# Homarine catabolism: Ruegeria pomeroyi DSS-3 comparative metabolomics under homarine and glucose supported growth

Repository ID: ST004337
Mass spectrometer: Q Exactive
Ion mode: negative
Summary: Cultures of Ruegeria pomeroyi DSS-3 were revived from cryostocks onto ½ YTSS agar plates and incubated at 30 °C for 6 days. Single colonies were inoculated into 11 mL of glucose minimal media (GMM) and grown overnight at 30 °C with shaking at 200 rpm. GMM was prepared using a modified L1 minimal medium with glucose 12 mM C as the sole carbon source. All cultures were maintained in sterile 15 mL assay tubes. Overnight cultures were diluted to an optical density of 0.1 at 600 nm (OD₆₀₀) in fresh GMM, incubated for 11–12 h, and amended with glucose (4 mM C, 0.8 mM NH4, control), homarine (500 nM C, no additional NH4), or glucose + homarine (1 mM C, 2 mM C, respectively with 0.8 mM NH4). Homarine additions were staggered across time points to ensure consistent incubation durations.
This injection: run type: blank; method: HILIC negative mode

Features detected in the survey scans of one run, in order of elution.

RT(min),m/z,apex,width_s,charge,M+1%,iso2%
11.96,122.0348,2.0e5,4,-,-,-
11.96,61.0166,1.2e5,9,-,-,-
11.96,125.0344,1.0e5,20,-,-,-
11.96,173.0823,9.3e4,21,-,-,-
11.96,311.9015,7.2e4,42,-,-,-
11.96,170.9960,3.9e4,18,-,-,-
11.98,174.9612,1.1e5,42,-,-,-
11.98,110.9841,5.2e4,13,-,-,-
11.98,383.9874,4.9e4,8,-,-,-
11.98,103.0024,4.4e4,14,-,-,-
11.98,76.9901,4.2e4,14,-,-,-
12.00,125.8988,5.7e4,9,-,-,-
12.01,61.0166,1.2e5,7,-,-,-
12.01,235.9532,9.9e4,142,-,-,-
12.01,103.0388,4.4e4,36,-,-,-
12.01,68.9945,4.3e4,15,-,-,-
12.03,77.9683,1.6e5,33,-,-,-
12.03,234.9211,9.2e4,37,-,-,-
12.03,105.9347,4.3e4,18,-,-,-
12.04,115.0388,2.8e5,13,-,-,-
12.04,134.0348,1.9e5,23,-,-,-
12.04,292.8913,1.9e5,39,-,-,-
12.04,147.0666,1.2e5,5,-,-,-
12.04,146.0713,9.3e4,27,-,-,-
12.04,293.1759,9.2e4,111,-,-,-
12.04,137.0345,8.1e4,10,-,-,-
12.04,121.0395,7.2e4,20,-,-,-
12.04,138.0298,5.0e4,37,-,-,-
12.04,200.0936,4.9e4,10,-,-,-
12.04,165.0772,4.4e4,10,-,-,-
12.04,183.0668,3.8e4,7,-,-,-
12.06,132.0291,8.8e4,17,-,-,-
12.06,87.0187,5.0e4,21,-,-,-
12.06,94.0285,4.6e4,18,-,-,-
12.06,61.0052,4.3e4,20,-,-,-
12.08,187.0617,9.1e4,17,-,-,-
12.08,93.0081,8.5e4,17,-,-,-
12.08,216.0885,5.7e4,17,-,-,-
12.08,133.0395,5.4e4,6,-,-,-
12.08,162.0775,5.2e4,20,-,-,-
12.08,119.0239,5.2e4,62,-,-,-
12.08,119.0603,5.1e4,19,-,-,-
12.08,139.0502,4.9e4,20,-,-,-
12.08,201.0773,4.7e4,10,-,-,-
12.08,210.0779,4.1e4,7,-,-,-
12.08,120.0192,4.1e4,10,-,-,-
12.08,191.0932,4.1e4,7,-,-,-
12.11,114.0184,1.0e5,9,-,-,-
12.11,216.9213,5.7e4,25,-,-,-
12.11,146.0349,5.5e4,54,-,-,-
12.11,108.0554,5.1e4,6,-,-,-
12.11,151.0614,4.1e4,7,-,-,-
12.11,166.0613,3.6e4,14,-,-,-
12.13,121.0431,2.3e5,3,-,-,-
12.13,122.0347,1.8e5,20,-,-,-
12.13,159.0667,1.7e5,9,-,-,-
12.13,214.0801,1.3e5,109,-,-,-
12.13,112.0140,6.1e4,50,-,-,-
12.13,134.9594,6.1e4,35,-,-,-
12.13,300.9039,6.0e4,36,-,-,-
12.13,161.0823,5.4e4,27,-,-,-
12.13,133.0589,5.3e4,39,-,-,-
12.13,332.8838,4.7e4,16,-,-,-
12.13,108.0384,4.2e4,16,-,-,-
12.13,110.0429,3.5e4,7,-,-,-
12.13,98.0347,3.5e4,15,-,-,-
12.13,221.1543,3.4e4,36,-,-,-
12.14,69.0081,7.0e4,9,-,-,-
12.14,152.0456,5.9e4,25,-,-,-
12.16,234.9320,1.1e5,38,-,-,-
12.16,156.9540,4.9e4,31,-,-,-
12.17,61.0163,9.5e4,17,-,-,-
12.17,134.9720,6.4e4,57,-,-,-
12.17,322.8859,5.2e4,11,-,-,-
12.17,129.0181,5.1e4,20,-,-,-
12.17,150.9371,3.6e4,11,-,-,-
12.21,171.0054,5.2e4,10,-,-,-
12.22,194.9392,2.3e5,49,-,-,-
12.22,129.0546,4.1e4,7,-,-,-
12.24,116.0341,5.2e4,31,-,-,-
12.24,82.0479,5.0e4,12,-,-,-
12.24,84.0190,4.8e4,16,-,-,-
12.24,473.2822,3.5e4,18,-,-,-
12.24,140.0454,3.4e4,6,-,-,-
12.26,133.0508,1.7e5,12,-,-,-
12.26,135.0553,6.4e4,22,-,-,-
12.26,134.0713,6.1e4,28,-,-,-
12.26,252.9303,5.5e4,15,-,-,-
12.26,108.0554,5.3e4,38,-,-,-
12.26,185.0823,5.2e4,10,-,-,-
12.26,127.0502,4.8e4,16,-,-,-
12.26,210.0780,4.8e4,7,-,-,-
12.26,164.0819,4.6e4,12,-,-,-
12.26,191.0930,4.0e4,6,-,-,-
12.27,175.0617,1.3e5,9,-,-,-
12.27,87.0439,1.1e5,189,-,-,-
12.29,105.0445,2.6e5,24,-,-,-
12.29,118.0399,2.3e5,13,-,-,-
12.29,130.0399,2.3e5,8,-,-,-
12.29,171.0667,2.2e5,11,-,-,-
12.29,133.0396,8.7e4,11,-,-,-
12.29,160.0506,7.8e4,16,-,-,-
12.29,201.0774,6.3e4,6,-,-,-
12.29,164.0456,5.8e4,26,-,-,-
12.29,244.9057,4.1e4,8,-,-,-
12.31,147.0288,1.6e5,40,-,-,-
12.31,110.0428,3.9e4,21,-,-,-
12.32,61.0006,3.3e5,26,-,-,-
12.32,77.0533,3.3e5,9,-,-,-
12.32,120.0369,9.8e4,12,-,-,-
12.32,102.0263,8.7e4,9,-,-,-
12.32,61.0259,6.7e4,40,-,-,-
12.32,134.9595,6.3e4,25,-,-,-
12.32,341.1089,4.6e4,15,-,-,-
12.32,75.9933,4.3e4,13,-,-,-
12.34,286.9122,3.6e4,7,-,-,-
12.36,72.0078,6.2e4,27,-,-,-
12.39,61.0168,9.0e4,10,-,-,-
12.39,136.9903,3.6e4,7,-,-,-
12.42,66.0085,1.3e5,15,-,-,-
12.42,212.9372,5.5e4,36,-,-,-
12.42,68.9945,4.6e4,22,-,-,-
12.44,116.9273,2.5e5,93,-,-,-
12.44,68.0129,2.5e5,12,-,-,-
12.44,163.0615,1.9e5,9,-,-,-
12.44,123.0552,1.9e5,13,-,-,-
12.44,150.0663,1.7e5,24,-,-,-
12.44,122.0348,1.5e5,20,-,-,-
12.44,95.0238,1.1e5,12,-,-,-
12.44,192.9973,9.5e4,10,-,-,-
12.44,96.0554,7.7e4,6,-,-,-
12.44,163.0239,6.8e4,13,-,-,-
12.44,170.0089,6.7e4,8,-,-,-
12.44,166.0612,6.5e4,6,-,-,-
12.44,190.0728,6.3e4,18,-,-,-
12.44,140.0455,3.7e4,4,-,-,-
12.46,121.0508,2.2e5,11,-,-,-
12.46,157.0510,1.9e5,8,-,-,-
12.46,107.0432,1.8e5,22,-,-,-
12.46,162.0664,1.1e5,19,-,-,-
12.46,121.0395,1.0e5,18,-,-,-
12.46,177.0773,9.1e4,22,-,-,-
12.46,149.0458,9.1e4,7,-,-,-
12.46,165.0773,6.2e4,10,-,-,-
12.46,127.0501,4.8e4,28,-,-,-
12.46,179.0564,4.4e4,8,-,-,-
12.46,152.0455,4.2e4,20,-,-,-
12.46,61.0270,4.2e4,14,-,-,-
12.46,103.0388,3.9e4,4,-,-,-
12.46,132.0191,3.6e4,9,-,-,-
12.47,131.0352,1.9e5,24,-,-,-
12.47,101.0231,1.3e5,8,-,-,-
12.47,61.0021,1.1e5,15,-,-,-
12.47,210.0780,5.5e4,16,-,-,-
12.47,89.0132,5.1e4,9,-,-,-
12.49,145.0132,3.4e5,10,-,-,-
12.49,71.0125,4.0e4,5,-,-,-
12.50,195.0291,6.6e4,10,-,-,-
12.50,222.9145,6.2e4,26,-,-,-
12.50,175.0239,3.5e4,6,-,-,-
12.52,177.0399,4.1e4,27,-,-,-
12.54,244.9056,3.6e4,8,-,-,-
12.55,226.8261,4.1e4,16,-,-,-
12.55,239.1396,3.7e4,14,-,-,-
12.55,146.0237,3.5e4,14,-,-,-
12.57,61.0359,1.2e5,21,-,-,-
12.59,473.2827,3.9e4,8,-,-,-
12.60,78.9176,5.1e4,16,-,-,-
12.64,172.0620,6.9e4,13,-,-,-
12.64,116.0242,5.5e4,19,-,-,-
12.64,161.0823,5.5e4,14,-,-,-
12.64,120.0192,4.4e4,5,-,-,-
12.64,119.0602,4.1e4,20,-,-,-
12.65,108.0191,1.1e5,6,-,-,-
12.65,397.1128,6.1e4,14,-,-,-
12.65,187.0618,5.9e4,16,-,-,-
12.65,166.0614,5.3e4,8,-,-,-
12.65,164.0456,4.7e4,10,-,-,-
12.65,110.0428,4.7e4,12,-,-,-
12.65,139.0502,4.4e4,23,-,-,-
12.65,158.0462,4.1e4,7,-,-,-
12.65,98.0347,3.9e4,9,-,-,-
12.65,161.0082,3.7e4,6,-,-,-
12.67,375.1309,3.0e5,14,-,-,-
12.67,61.0013,1.9e5,6,-,-,-
12.68,355.1534,6.6e4,12,-,-,-
12.68,481.0962,5.8e4,15,-,-,-
12.68,95.9749,4.5e4,64,-,-,-
12.70,389.1258,1.1e5,14,-,-,-
12.70,399.1545,6.4e4,14,-,-,-
12.70,105.9347,3.5e4,13,-,-,-
12.71,101.0344,5.0e4,17,-,-,-
12.71,374.1276,4.2e4,11,-,-,-
12.71,341.1092,3.7e4,13,-,-,-
12.73,416.1447,2.5e5,13,-,-,-
12.73,61.0043,5.0e4,23,-,-,-
12.75,375.1184,8.2e4,14,-,-,-
12.75,415.1108,6.1e4,16,-,-,-
12.75,415.1415,6.0e4,10,-,-,-
12.75,473.0825,4.6e4,11,-,-,-
12.76,94.0285,4.4e4,18,-,-,-
12.76,225.0889,3.9e4,7,-,-,-
12.76,82.0479,3.4e4,10,-,-,-
12.78,185.0029,5.0e4,12,-,-,-
12.78,191.0933,4.1e4,5,-,-,-
12.78,163.0239,3.8e4,13,-,-,-
12.80,103.0024,2.7e5,11,-,-,-
12.80,175.0240,6.6e4,12,-,-,-
12.80,252.9302,5.5e4,8,-,-,-
12.80,71.0125,5.3e4,30,-,-,-
12.80,82.9597,4.5e4,27,-,-,-
12.81,132.9832,3.5e4,6,-,-,-
12.83,68.9945,5.4e4,7,-,-,-
12.84,171.1381,6.6e4,46,-,-,-
12.84,129.0294,4.4e4,26,-,-,-
12.84,181.0133,3.7e4,13,-,-,-
12.86,121.0283,1.8e5,14,-,-,-
12.88,101.0595,1.2e5,181,-,-,-
12.88,210.0589,9.9e4,35,-,-,-
12.88,123.9009,8.2e4,20,-,-,-
12.88,134.9719,4.9e4,30,-,-,-
12.88,244.9056,4.4e4,12,-,-,-
12.89,115.0024,1.4e5,18,-,-,-
12.89,61.0261,5.2e4,17,-,-,-
12.91,222.9144,8.9e4,27,-,-,-
12.91,61.0165,7.3e4,10,-,-,-
12.91,75.9933,5.3e4,83,-,-,-
12.93,262.9070,4.0e4,18,-,-,-
12.93,185.0824,3.9e4,10,-,-,-
12.94,166.0613,5.1e4,20,-,-,-
12.94,89.0132,4.8e4,10,-,-,-
12.94,123.0188,3.9e4,19,-,-,-
12.96,110.0428,4.4e4,18,-,-,-
12.96,157.0111,4.2e4,17,-,-,-
12.96,340.8838,3.5e4,15,-,-,-
12.98,228.9314,1.1e5,54,-,-,-
12.98,78.9176,4.7e4,16,-,-,-
12.99,116.0242,5.0e4,10,-,-,-
12.99,212.9373,3.4e4,54,-,-,-
13.01,122.0347,1.2e5,14,-,-,-
13.01,225.0888,4.5e4,11,-,-,-
13.03,131.0352,1.7e5,15,-,-,-
13.03,95.0238,1.2e5,14,-,-,-
13.03,119.0239,6.1e4,12,-,-,-
13.03,116.0341,5.5e4,36,-,-,-
13.03,328.8777,5.1e4,13,-,-,-
13.03,184.0620,4.7e4,16,-,-,-
13.03,135.0553,4.7e4,48,-,-,-
13.03,100.0028,4.4e4,25,-,-,-
13.03,98.0347,4.3e4,8,-,-,-
13.03,164.0819,4.0e4,14,-,-,-
13.03,76.0027,3.8e4,7,-,-,-
13.03,135.0665,3.4e4,6,-,-,-
13.04,65.0132,3.0e5,7,-,-,-
13.04,66.0085,1.4e5,8,-,-,-
13.04,90.0085,7.1e4,18,-,-,-
13.04,69.0081,5.4e4,13,-,-,-
13.04,165.0772,5.3e4,20,-,-,-
13.04,68.9945,5.0e4,10,-,-,-
13.04,201.0774,4.3e4,12,-,-,-
13.06,152.9853,8.0e4,11,-,-,-
13.06,200.0937,3.4e4,4,-,-,-
13.07,72.9918,3.8e4,19,-,-,-
13.07,121.0432,3.7e4,20,-,-,-
13.07,112.0391,3.6e4,20,-,-,-
13.09,108.0384,4.9e4,26,-,-,-
13.09,105.9347,4.3e4,25,-,-,-
13.09,280.9050,3.8e4,22,-,-,-
13.09,165.0402,3.4e4,9,-,-,-
13.11,100.9843,2.0e5,143,-,-,-
13.11,61.0163,7.7e4,10,-,-,-
13.12,214.0811,9.7e4,6,-,-,-
13.12,228.0695,3.7e4,7,-,-,-
13.14,162.9591,1.5e5,72,-,-,-
13.16,180.9573,1.7e5,67,-,-,-
13.16,246.9296,1.0e5,68,-,-,-
13.16,61.0140,5.7e4,51,-,-,-
13.16,300.9039,4.4e4,39,-,-,-
13.16,68.9945,4.1e4,13,-,-,-
13.16,157.0112,4.1e4,8,-,-,-
13.16,188.9536,3.6e4,8,-,-,-
13.17,188.9386,9.3e4,64,-,-,-
13.17,234.9210,4.5e4,10,-,-,-
13.17,221.1542,4.2e4,12,-,-,-
13.17,283.6373,4.1e4,104,-,-,-
13.17,322.8860,3.7e4,14,-,-,-
13.19,122.9664,1.2e5,64,-,-,-
13.19,140.0454,4.3e4,16,-,-,-
13.19,214.9332,3.6e4,49,-,-,-
13.21,190.0728,6.5e4,21,-,-,-
13.21,165.0772,4.6e4,4,-,-,-
13.22,61.0032,4.9e4,7,-,-,-
13.22,227.2012,4.5e4,15,-,-,-
13.24,61.0160,7.7e4,17,-,-,-
13.24,144.9744,6.8e4,49,-,-,-
13.24,244.9054,5.0e4,48,-,-,-
13.27,204.9126,5.1e4,70,-,-,-
13.27,139.9744,3.8e4,29,-,-,-
13.29,84.9894,5.0e4,64,-,-,-
13.29,294.9035,4.2e4,43,-,-,-
13.30,166.9565,7.7e4,69,-,-,-
13.30,473.2822,5.2e4,17,-,-,-
13.30,313.9308,3.6e4,10,-,-,-
13.32,214.0812,9.8e4,7,-,-,-
13.32,280.9052,5.5e4,20,-,-,-
13.32,116.0242,4.5e4,13,-,-,-
13.32,340.8839,3.9e4,33,-,-,-
13.32,116.9583,3.4e4,15,-,-,-
13.33,132.9832,5.1e4,57,-,-,-
13.35,68.0129,3.5e5,4,-,-,-
13.35,92.0241,3.2e5,12,-,-,-
13.35,122.0348,2.5e5,7,-,-,-
13.35,105.0445,2.4e5,15,-,-,-
13.35,150.0663,2.4e5,14,-,-,-
13.35,65.9972,2.1e5,4,-,-,-
13.35,157.0509,1.9e5,6,-,-,-
13.35,95.0238,1.8e5,4,-,-,-
13.35,107.0432,1.8e5,9,-,-,-
13.35,171.0667,1.7e5,14,-,-,-
13.35,66.0084,1.7e5,9,-,-,-
13.35,98.0235,1.7e5,53,-,-,-
13.35,133.0508,1.7e5,14,-,-,-
13.35,159.0667,1.5e5,14,-,-,-
13.35,97.0394,1.3e5,7,-,-,-
13.35,175.0617,1.3e5,19,-,-,-
13.35,138.0661,1.3e5,12,-,-,-
13.35,162.0664,1.2e5,14,-,-,-
13.35,189.0774,1.1e5,12,-,-,-
13.35,125.0344,1.1e5,12,-,-,-
13.35,121.0395,1.0e5,20,-,-,-
13.35,108.0191,8.9e4,18,-,-,-
13.35,146.0713,7.6e4,15,-,-,-
13.35,134.0713,7.5e4,20,-,-,-
13.35,150.0298,6.7e4,10,-,-,-
13.35,135.0553,5.9e4,20,-,-,-
13.35,161.0823,5.8e4,14,-,-,-
13.35,165.0772,5.7e4,6,-,-,-
13.35,123.0188,5.5e4,18,-,-,-
13.35,138.0298,5.3e4,10,-,-,-
13.35,94.0285,4.9e4,41,-,-,-
13.35,191.0932,4.7e4,14,-,-,-
13.35,140.0454,4.6e4,12,-,-,-
13.35,203.0932,4.5e4,14,-,-,-
13.35,129.0294,4.1e4,12,-,-,-
13.35,127.0501,4.1e4,27,-,-,-
13.35,160.0618,4.0e4,11,-,-,-
13.35,98.0347,3.8e4,11,-,-,-
13.35,100.0028,3.4e4,47,-,-,-
13.37,228.0886,3.7e4,8,-,-,-
13.37,183.0667,3.7e4,12,-,-,-
13.37,191.0567,3.6e4,14,-,-,-
13.38,74.9925,3.1e5,108,-,-,-
13.38,131.0353,2.2e5,14,-,-,-
13.38,90.0085,1.2e5,9,-,-,-
13.38,214.0799,1.1e5,24,-,-,-
13.38,148.9608,6.7e4,13,-,-,-
13.38,135.0301,4.8e4,11,-,-,-
13.38,89.0132,4.8e4,6,-,-,-
13.38,210.0780,4.8e4,12,-,-,-
13.38,142.0399,4.4e4,6,-,-,-
13.38,185.0824,3.9e4,9,-,-,-
13.38,238.9482,3.8e4,32,-,-,-
13.40,216.0885,4.9e4,14,-,-,-
13.40,166.0612,4.6e4,17,-,-,-
13.40,328.8777,3.8e4,14,-,-,-
13.40,82.9597,3.8e4,26,-,-,-
13.42,252.9302,4.5e4,32,-,-,-
13.42,61.0259,4.2e4,29,-,-,-
13.43,140.9645,1.5e5,71,-,-,-
13.43,110.0428,5.2e4,14,-,-,-
13.45,164.0455,5.7e4,14,-,-,-
13.45,78.9176,4.8e4,25,-,-,-
13.45,184.0621,4.7e4,16,-,-,-
13.46,103.0388,4.0e4,35,-,-,-
13.46,208.9342,3.7e4,16,-,-,-
13.48,61.0036,6.6e4,27,-,-,-
13.48,164.0819,3.6e4,25,-,-,-
13.51,78.9656,4.6e4,30,-,-,-
13.51,262.9073,3.9e4,6,-,-,-
13.53,312.9013,4.8e4,25,-,-,-
13.53,132.8667,3.5e4,21,-,-,-
13.56,367.0357,3.1e5,15,1,10,-
13.56,389.0179,4.8e4,16,-,-,-
13.58,76.9901,5.3e4,60,-,-,-
13.58,201.0773,3.5e4,20,-,-,-
13.59,172.9759,4.5e4,32,-,-,-
13.61,74.9925,2.6e5,11,-,-,-
13.61,252.9301,3.8e4,8,-,-,-
13.62,61.0267,3.6e4,18,-,-,-
13.64,300.9039,3.8e4,9,-,-,-
13.67,200.9857,9.8e4,10,-,-,-
13.70,90.9701,3.5e5,12,-,-,-
13.72,214.0807,1.0e5,15,-,-,-
13.72,105.9347,4.4e4,29,-,-,-
13.74,190.0729,3.5e4,8,-,-,-
13.75,82.0479,3.6e4,54,-,-,-
13.77,94.0033,3.5e4,8,-,-,-
13.79,107.0354,3.5e5,5,-,-,-
13.82,68.9945,5.2e4,21,-,-,-
13.83,78.9176,5.2e4,17,-,-,-
